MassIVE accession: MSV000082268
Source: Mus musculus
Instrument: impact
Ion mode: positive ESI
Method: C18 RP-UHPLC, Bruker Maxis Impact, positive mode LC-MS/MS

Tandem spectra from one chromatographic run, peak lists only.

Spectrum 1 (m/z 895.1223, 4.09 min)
#Ion m/z	norm. int.
892.9951	0.11
892.5038	0.12
892.0093	0.12
883.4450	0.17
882.9440	0.16
798.3412	0.11
686.3333	0.16
685.8258	0.19
677.3145	0.12
673.3432	0.19
641.3734	0.28
640.3691	1.00
581.2570	0.11
580.7593	0.13
543.3202	0.14
526.2723	0.23
491.2629	0.35
481.2812	0.13
411.2080	0.14
410.2060	0.48
395.2321	0.26
393.1981	0.16
392.1964	0.61
377.2205	0.11
323.1730	0.40
313.1497	0.11
296.1611	0.16
295.1434	0.23
227.1763	0.13
226.1192	0.16
212.1402	0.17
195.1130	0.12
187.1083	0.14
159.1135	0.18
136.0756	0.16
120.0794	0.16

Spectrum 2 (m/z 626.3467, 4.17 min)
#Ion m/z	norm. int.
624.0361	0.27
623.0365	1.00
622.0353	0.06
559.0231	0.05
541.0092	0.08
540.0073	0.03
503.7762	0.03
503.2755	0.05
487.2651	0.03
468.2636	0.04
467.7589	0.07
374.1780	0.05
365.2207	0.05
351.2024	0.06
340.1888	0.07
326.1703	0.06
318.1805	0.04
248.1495	0.04
247.1455	0.23
245.1277	0.08
241.1210	0.06
235.1136	0.04
227.1031	0.09
220.1528	0.08
219.1492	0.28
218.1467	0.04
217.1352	0.12
199.1096	0.06
169.0972	0.05
159.0907	0.04
155.0941	0.03
141.1038	0.06
136.0770	0.05
129.1028	0.04
120.0814	0.52
72.0802	0.03

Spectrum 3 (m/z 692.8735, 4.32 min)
#Ion m/z	norm. int.
678.3757	0.04
677.3735	0.16
676.3710	0.40
570.2965	0.06
496.2693	0.04
473.2430	0.08
471.2274	0.09
465.2534	0.06
461.2526	0.05
460.7512	0.09
450.2747	0.10
445.2474	0.05
395.2187	0.08
394.2154	0.28
374.1742	0.05
352.2084	0.04
351.2057	0.19
327.1757	0.06
326.1734	0.31
318.1833	0.05
298.1775	0.05
296.1494	0.20
295.1461	0.95
268.1548	0.21
267.1511	1.00
247.1454	0.07
245.1299	0.16
228.1072	0.04
227.1041	0.30
219.1503	0.08
217.1349	0.18
204.1351	0.10
199.1091	0.07
169.0982	0.06
121.0840	0.08
120.0810	0.84

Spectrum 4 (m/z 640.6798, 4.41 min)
#Ion m/z	norm. int.
635.3302	0.03
620.8470	0.03
595.8262	0.03
595.3333	0.04
421.1762	0.05
292.1330	0.19
275.1048	0.08
264.1351	0.03
258.1105	0.03
258.0810	0.03
247.1084	0.04
231.1727	0.03
230.1125	0.04
202.0846	0.04
197.1307	0.05
183.1504	0.03
182.1026	0.04
181.0981	0.30
169.1332	0.09
147.0442	0.09
137.0806	0.10
136.0758	1.00
119.0508	0.06
118.0871	0.03
91.0548	0.05
86.0963	0.05

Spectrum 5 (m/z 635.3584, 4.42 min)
#Ion m/z	norm. int.
613.3728	0.04
421.1740	0.07
293.1328	0.06
292.1307	0.22
275.1057	0.09
264.1382	0.04
258.1111	0.03
258.0781	0.03
231.1730	0.07
230.1179	0.03
227.1029	0.04
217.0845	0.06
215.1422	0.03
213.0886	0.03
211.1458	0.03
197.1309	0.10
187.1459	0.11
183.1497	0.07
182.1000	0.05
181.0989	0.29
169.1350	0.11
147.0478	0.05
137.0793	0.09
136.0758	1.00
119.0503	0.06
101.0695	0.03
86.0961	0.08
84.0435	0.03
70.0656	0.04

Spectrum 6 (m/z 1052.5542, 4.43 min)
#Ion m/z	norm. int.
1052.5535	0.86
888.4756	0.10
887.4724	0.18
807.4172	0.13
806.4142	0.27
789.4064	0.04
788.4037	0.09
737.3823	0.10
736.3796	0.42
735.3764	0.94
641.3332	0.05
638.3231	0.07
571.2991	0.06
570.2967	0.19
563.3091	0.06
562.3064	0.17
534.3115	0.09
493.2596	0.05
492.2571	0.26
491.2540	1.00
473.2419	0.07
472.2299	0.04
471.2274	0.16
415.2374	0.09
327.1766	0.05
326.1737	0.30
318.1839	0.09
316.1679	0.08
288.1728	0.04
265.1563	0.06
247.1456	0.07
245.1301	0.11
227.1041	0.22
219.1501	0.04
217.1350	0.10
120.0811	0.05

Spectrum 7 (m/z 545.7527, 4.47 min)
#Ion m/z	norm. int.
545.7498	0.26
472.7207	0.11
472.2186	0.16
471.1965	0.04
449.2150	0.07
423.1867	0.15
422.6852	0.24
414.1822	0.21
413.6763	0.31
400.6862	0.18
400.1825	0.60
399.6797	1.00
398.6857	0.04
391.1750	0.06
390.6729	0.06
358.6611	0.22
358.1652	0.40
354.1488	0.04
349.6555	0.04
349.1607	0.17
336.1594	0.06
335.6625	0.12
335.1599	0.14
326.1528	0.06
287.1362	0.08
236.1102	0.06
227.1055	0.04
219.1510	0.07
199.1067	0.04
166.0888	0.04
136.0739	0.05
120.0811	0.27
110.0719	0.04
86.0955	0.05
72.0798	0.06
70.0655	0.04

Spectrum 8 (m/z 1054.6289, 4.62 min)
#Ion m/z	norm. int.
1054.6294	1.00
996.5892	0.06
996.0873	0.10
995.5864	0.10
957.5557	0.07
956.5536	0.13
941.5430	0.06
941.0451	0.07
940.0472	0.07
939.5460	0.13
939.0454	0.13
898.5590	0.06
843.4679	0.11
731.4587	0.07
730.9586	0.10
648.3463	0.18
647.3450	0.55
619.3500	0.11
534.2594	0.14
519.3001	0.06
518.3015	0.20
442.3135	0.06
441.3103	0.24
421.1753	0.28
407.2684	0.08
405.2166	0.08
390.2412	0.14
324.2303	0.06
292.1313	0.30
258.1100	0.13
231.1715	0.07
227.1768	0.26
211.1453	0.08
199.1817	0.15
181.0984	0.07
136.0759	0.19

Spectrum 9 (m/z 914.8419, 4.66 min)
#Ion m/z	norm. int.
908.4928	0.17
834.4774	0.17
809.4218	0.23
654.3668	0.35
653.3675	0.69
639.3536	0.15
638.3557	0.39
636.3466	0.15
635.3553	0.19
620.3423	0.16
584.3300	0.36
583.3276	1.00
555.3332	0.15
545.8017	0.17
540.2820	0.15
537.3057	0.20
476.2300	0.25
475.2255	0.84
455.2682	0.34
453.2498	0.65
427.2712	0.15
425.2547	0.18
342.1834	0.31
340.1642	0.47
326.1734	0.57
296.1983	0.23
249.1286	0.22
245.1301	0.14
227.1035	0.70
226.1178	0.27
217.1343	0.16
201.1246	0.31
199.1088	0.20
197.1283	0.19
173.1295	0.21
150.0592	0.19

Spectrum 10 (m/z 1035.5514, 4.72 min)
#Ion m/z	norm. int.
943.4971	0.08
943.1641	0.09
942.8286	0.12
942.4943	0.08
922.4710	0.14
809.3829	0.12
674.3423	0.07
673.3415	0.15
672.3268	0.07
641.3739	0.36
640.3700	1.00
543.3187	0.17
526.2731	0.17
509.2746	0.11
492.2661	0.09
491.2635	0.35
411.2101	0.09
410.2064	0.36
395.2296	0.19
393.2007	0.11
392.1950	0.60
377.2227	0.09
367.2386	0.10
324.1765	0.08
323.1734	0.41
313.1525	0.11
296.1638	0.13
295.1791	0.12
295.1413	0.14
278.1520	0.12
231.1718	0.12
226.1195	0.11
212.1404	0.11
187.1078	0.13
159.1138	0.12
120.0812	0.25

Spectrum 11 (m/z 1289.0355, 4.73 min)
#Ion m/z	norm. int.
1207.1484	0.04
1059.5519	0.06
1058.5508	0.16
1057.5465	0.27
1033.6206	0.07
1032.6172	0.13
933.5484	0.05
908.4946	0.05
888.9779	0.07
888.4753	0.12
887.9738	0.11
809.4250	0.06
682.3962	0.06
639.3570	0.05
638.3552	0.12
620.3434	0.04
603.2853	0.09
584.3306	0.20
583.3282	0.65
555.3344	0.07
537.3073	0.04
477.2264	0.07
476.2283	0.21
475.2259	1.00
472.2956	0.07
455.2684	0.16
427.2729	0.04
342.1839	0.08
327.1764	0.06
326.1733	0.36
298.1788	0.05
296.1987	0.05
249.1290	0.07
228.1062	0.04
227.1039	0.36
199.1094	0.09

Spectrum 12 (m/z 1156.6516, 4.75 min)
#Ion m/z	norm. int.
1073.6023	0.27
1033.6187	0.40
1032.6169	0.59
969.0297	0.26
968.5333	0.34
968.0300	0.41
933.5390	0.29
897.5186	0.27
897.1888	0.43
896.8500	0.42
896.5186	0.40
835.4792	0.23
829.4689	0.31
828.9688	0.43
828.4681	0.61
819.9918	0.29
714.8879	0.23
707.3758	0.31
638.3536	0.38
583.3254	0.42
537.3067	0.30
463.2562	0.40
455.2670	0.29
453.2491	0.61
425.2531	0.28
365.2227	0.26
342.1835	0.24
340.1644	0.99
312.1690	0.30
308.1986	0.25
301.1969	0.23
300.1942	1.00
296.1982	0.37
226.1199	0.52
201.1241	0.50
197.1295	0.25

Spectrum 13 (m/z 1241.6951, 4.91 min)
#Ion m/z	norm. int.
1241.6930	0.82
1152.7030	0.54
1151.7039	0.85
1132.0850	0.62
1131.5828	1.00
1131.0817	0.83
1094.6803	0.48
1067.0630	0.33
1003.0322	0.33
921.9998	0.35
921.5003	0.70
921.0001	0.74
865.4594	0.48
864.9575	0.79
864.4556	0.91
808.4153	0.59
807.9139	0.71
779.9014	0.44
779.4036	0.43
734.8789	0.58
734.3784	0.81
731.4590	0.58
730.9578	0.74
723.3625	0.42
722.8604	0.50
649.8294	0.58
649.3275	0.87
636.3581	0.43
635.8577	0.62
613.8070	0.39
441.3098	0.87
421.1744	0.33
261.1253	0.37
231.1715	0.35
197.1296	0.33
143.1180	0.33

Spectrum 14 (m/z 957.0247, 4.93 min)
#Ion m/z	norm. int.
933.5445	0.29
908.4915	0.23
871.4767	0.22
868.9740	0.16
868.4715	0.26
867.9696	0.23
834.4756	0.19
809.4250	0.25
638.3563	0.44
609.3429	0.20
584.3301	0.37
583.3280	1.00
537.3045	0.16
476.2275	0.21
475.2249	0.97
455.2671	0.37
453.2500	0.36
425.2534	0.16
365.2199	0.25
360.1945	0.19
342.1823	0.37
340.1623	0.68
326.1729	0.54
312.1690	0.17
308.1980	0.15
296.1991	0.20
263.1389	0.20
249.1279	0.35
245.1287	0.28
235.1454	0.16
227.1038	0.83
226.1203	0.28
217.1342	0.24
199.1079	0.24
197.1287	0.20
150.0589	0.19

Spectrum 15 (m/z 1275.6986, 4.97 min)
#Ion m/z	norm. int.
1058.5490	0.21
1057.5449	0.36
1039.5902	0.08
1033.6157	0.15
1032.6154	0.25
933.5484	0.08
908.4929	0.09
871.4773	0.16
868.4721	0.12
867.9684	0.13
735.3778	0.15
682.3944	0.09
639.3568	0.13
638.3541	0.34
585.3306	0.08
584.3297	0.26
583.3276	0.76
537.3052	0.09
477.2244	0.08
476.2288	0.24
475.2260	1.00
458.2725	0.11
457.2689	0.33
455.2693	0.16
453.2443	0.10
409.2478	0.15
395.2701	0.11
365.2195	0.10
342.1828	0.12
340.1641	0.17
327.1747	0.08
326.1729	0.49
308.1987	0.13
296.1982	0.11
245.1290	0.09
227.1035	0.39

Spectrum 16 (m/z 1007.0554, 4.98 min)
#Ion m/z	norm. int.
968.0310	0.16
934.5502	0.16
933.5472	0.24
908.4963	0.18
834.4766	0.16
809.4251	0.23
707.3823	0.15
638.3537	0.38
620.3439	0.17
609.3429	0.18
584.3290	0.35
583.3261	0.95
537.3055	0.15
476.2277	0.27
475.2249	1.00
472.2948	0.14
463.2577	0.20
455.2665	0.39
453.2490	0.35
365.2211	0.24
342.1850	0.27
340.1633	0.59
337.2267	0.15
326.1734	0.56
300.1941	0.59
298.1785	0.18
296.1998	0.20
249.1278	0.28
245.1302	0.19
227.1037	0.87
226.1205	0.29
201.1242	0.48
199.1086	0.23
197.1302	0.17
173.1300	0.18
150.0595	0.17

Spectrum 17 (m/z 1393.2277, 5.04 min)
#Ion m/z	norm. int.
1393.2314	0.28
1215.6321	0.06
1214.6422	0.11
1213.6366	0.19
1176.5927	0.06
1033.6239	0.09
1032.6156	0.14
968.5358	0.06
908.4919	0.06
800.3850	0.05
787.4393	0.08
642.3779	0.10
641.3730	0.36
640.3715	1.00
639.3603	0.06
638.3536	0.16
632.3206	0.07
631.3168	0.25
584.3315	0.08
583.3262	0.23
570.2917	0.07
543.3156	0.11
509.2776	0.09
491.2641	0.08
475.2217	0.06
457.2148	0.08
455.2682	0.06
410.2061	0.10
392.1952	0.05
327.1751	0.09
326.1738	0.67
323.1734	0.10
298.1791	0.07
227.1047	0.07
197.1294	0.19
169.1342	0.18

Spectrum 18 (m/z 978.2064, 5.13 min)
#Ion m/z	norm. int.
978.2003	0.17
901.4952	0.20
897.1858	0.18
896.8496	0.17
896.5158	0.32
896.1838	0.50
895.8524	0.20
803.3832	0.19
783.4783	0.18
731.4611	0.19
730.9619	0.20
656.3104	0.27
615.8746	0.16
613.8200	0.17
585.2736	0.16
557.3084	0.17
457.2146	0.21
441.3119	0.37
410.2467	0.32
344.1301	0.41
339.2047	0.87
326.1722	0.16
324.2339	0.19
310.2115	0.17
292.1338	0.21
247.0777	0.29
232.1744	0.17
231.1710	0.96
219.0812	0.95
211.1440	0.59
197.1283	0.37
183.1495	1.00
171.0779	0.30
169.1347	0.24
136.0750	0.21
86.0967	0.30

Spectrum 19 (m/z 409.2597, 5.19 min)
#Ion m/z	norm. int.
409.2595	1.00
407.2433	0.13
353.2520	0.03
255.2106	0.04
107.0497	0.03

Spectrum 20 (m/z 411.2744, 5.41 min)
#Ion m/z	norm. int.
411.2745	1.00
409.2584	0.11
286.1435	0.02
179.0344	0.02

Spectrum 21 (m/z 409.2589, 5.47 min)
#Ion m/z	norm. int.
409.2590	1.00
407.3018	0.03
353.2522	0.05

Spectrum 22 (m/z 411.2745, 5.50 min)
#Ion m/z	norm. int.
411.2755	1.00
409.2578	0.15
353.1973	0.02
299.1519	0.01
167.0611	0.01

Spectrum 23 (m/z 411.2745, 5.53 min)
#Ion m/z	norm. int.
411.2759	0.36
409.2595	1.00
295.1545	0.05
269.1411	0.03
265.1379	0.09
247.1224	0.08
229.1074	0.03
149.0115	0.05

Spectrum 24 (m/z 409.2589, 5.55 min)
#Ion m/z	norm. int.
409.2577	1.00
407.2477	0.09
351.1805	0.04
269.1347	0.04
265.1340	0.04
247.1229	0.04
131.0030	0.04

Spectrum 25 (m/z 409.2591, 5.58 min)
#Ion m/z	norm. int.
409.2593	1.00
407.2431	0.11
406.2955	0.05

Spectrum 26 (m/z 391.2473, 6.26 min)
#Ion m/z	norm. int.
391.2485	1.00
389.2254	0.05
337.2748	0.05
263.2374	0.07
133.1012	0.05
110.0706	0.06
105.0711	0.05
81.0696	0.04

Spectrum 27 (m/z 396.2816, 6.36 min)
#Ion m/z	norm. int.
396.2831	1.00
394.2744	0.19
379.3120	0.14
347.2146	0.15
293.1685	0.20
275.1527	0.38
172.9538	0.15
136.9304	0.17

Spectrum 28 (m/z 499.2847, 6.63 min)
#Ion m/z	norm. int.
497.3264	0.04
493.2321	0.07
476.2202	0.12
475.2163	0.42
467.3016	0.05
461.2615	0.03
460.2551	0.13
459.2509	1.00
457.2049	0.07
441.2407	0.10
419.1841	0.03
379.2818	0.05
364.9790	0.06
361.2763	0.03
340.2917	0.07
339.2901	0.37
339.2224	0.03
308.9449	0.06
210.9698	0.03
195.0029	0.12
184.0737	0.05
172.9556	0.03
120.9649	0.07

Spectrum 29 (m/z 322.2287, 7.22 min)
#Ion m/z	norm. int.
304.1867	0.19
303.1852	1.00
293.2142	0.08
286.1766	0.06
285.1764	0.35
267.1658	0.18
223.0487	0.14
167.0227	0.23
149.0111	0.40
137.0130	0.06
131.0016	0.29
121.0309	0.06
112.9896	0.04
112.0280	0.15
99.0198	0.05
81.0704	0.05
71.0846	0.04

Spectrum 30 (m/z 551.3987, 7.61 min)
#Ion m/z	norm. int.
549.3684	0.06
393.2332	0.15
376.2556	0.04
375.2632	0.16
374.7605	0.51
374.2604	1.00
356.2151	0.05
355.2156	0.12
338.2102	0.15
337.2779	0.10
337.2064	0.78
320.1978	0.04
319.1974	0.21
264.2393	0.05
263.2349	0.16
243.1446	0.45
237.1632	0.10
223.0524	0.11
215.1311	0.04
206.1251	0.37
197.1211	0.28
181.0966	0.06
167.0226	0.17
149.0126	0.44
131.0023	0.29
121.1013	0.04
119.0867	0.05
112.0272	0.20
109.1001	0.09
95.0864	0.12

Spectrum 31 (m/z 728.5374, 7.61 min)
#Ion m/z	norm. int.
378.2716	0.16
377.2685	1.00
375.2630	0.08
374.7617	0.30
374.2601	0.55
337.2080	0.05
243.1443	0.04
206.1258	0.04
197.1208	0.04

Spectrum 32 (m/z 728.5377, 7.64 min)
#Ion m/z	norm. int.
393.2326	0.02
378.2719	0.16
377.2685	1.00
376.2577	0.03
375.7636	0.03
375.2631	0.16
374.7616	0.50
374.2599	0.96
337.2068	0.09
243.1446	0.06
206.1254	0.07
197.1206	0.07

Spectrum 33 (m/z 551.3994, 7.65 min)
#Ion m/z	norm. int.
394.2359	0.02
393.2343	0.07
376.2588	0.02
375.7641	0.03
375.2632	0.14
374.7622	0.58
374.2599	1.00
355.2175	0.14
339.2092	0.03
338.2780	0.02
338.2102	0.17
337.2750	0.07
337.2063	0.87
320.1993	0.04
319.1960	0.18
264.2416	0.02
263.2375	0.09
245.2255	0.02
243.1436	0.16
223.0499	0.03
206.1253	0.34
197.1204	0.31
167.0231	0.12
149.0122	0.25
137.1329	0.02
131.0017	0.17
123.1167	0.04
121.1003	0.02
112.0286	0.03
109.1017	0.03
95.0856	0.04
81.0693	0.03

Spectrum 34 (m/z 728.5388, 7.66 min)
#Ion m/z	norm. int.
393.2332	0.02
378.2713	0.16
377.2684	1.00
376.2583	0.02
375.7632	0.03
375.2629	0.15
374.7615	0.46
374.2598	0.89
337.2066	0.09
243.1443	0.06
206.1254	0.08
197.1205	0.08

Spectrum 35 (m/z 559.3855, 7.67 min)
#Ion m/z	norm. int.
557.3433	0.02
411.2094	0.04
410.2044	0.03
409.2047	0.18
354.1795	0.05
353.1799	0.15
352.1804	0.03
351.1633	0.07
338.2771	0.04
337.2737	0.05
337.1729	0.03
336.1714	0.23
335.1683	1.00
334.1676	0.08
333.1585	0.09
331.1381	0.02
264.2426	0.05
263.2404	0.17
246.2291	0.02
245.2283	0.08
175.1512	0.02
165.1285	0.03
161.1304	0.03
151.1489	0.02
149.1333	0.03
137.1324	0.04
133.1028	0.03
123.1160	0.03
121.1021	0.02
119.0854	0.04
109.1008	0.04
95.0852	0.05
81.0720	0.02

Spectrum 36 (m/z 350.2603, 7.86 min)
#Ion m/z	norm. int.
333.2233	0.04
332.2255	0.20
331.2171	1.00
314.2094	0.08
313.2057	0.46
295.1974	0.18
231.1431	0.13
223.0498	0.59
167.0233	0.27
149.0120	0.69
131.0021	0.42
121.0319	0.21
112.9905	0.06
112.0275	0.74
103.0184	0.04
100.9924	0.05
99.0197	0.06
93.0211	0.10
90.0141	0.09
85.1009	0.08
84.0141	0.07

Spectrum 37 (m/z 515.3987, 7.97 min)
#Ion m/z	norm. int.
405.2527	0.24
388.2537	0.11
387.2440	0.41
369.2205	0.05
359.2625	0.09
351.2594	0.08
350.7621	0.41
350.2588	1.00
332.2196	0.18
331.2155	0.52
314.2101	0.05
313.2761	0.10
313.2091	0.28
295.1970	0.13
240.1518	0.12
233.1386	0.04
231.1440	0.84
224.0552	0.05
223.0488	0.44
167.0259	0.07
149.0114	0.22
131.0005	0.17
121.0316	0.08
112.0273	0.32
109.1014	0.05

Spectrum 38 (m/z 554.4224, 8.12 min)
#Ion m/z	norm. int.
413.2593	0.06
396.2498	0.03
395.2475	0.07
378.2764	0.03
377.2795	0.13
376.7771	0.53
376.2755	1.00
358.2358	0.05
357.2325	0.22
341.2232	0.02
340.2261	0.09
339.2910	0.07
339.2222	0.49
322.2137	0.03
321.2127	0.08
265.2536	0.05
253.1565	0.03
244.1522	0.36
223.0490	0.10
207.1339	0.13
198.1303	0.02
167.0238	0.05
149.1331	0.02
149.0123	0.08
135.1168	0.04
131.0013	0.05
121.1008	0.02
121.0339	0.03
112.0286	0.07

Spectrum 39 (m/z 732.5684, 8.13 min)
#Ion m/z	norm. int.
380.2872	0.16
379.2838	1.00
377.2779	0.03
376.7770	0.09
376.2751	0.17
244.1517	0.02

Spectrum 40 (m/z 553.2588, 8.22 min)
#Ion m/z	norm. int.
553.2589	1.00
551.6365	0.08
551.3362	0.03
550.6266	0.15
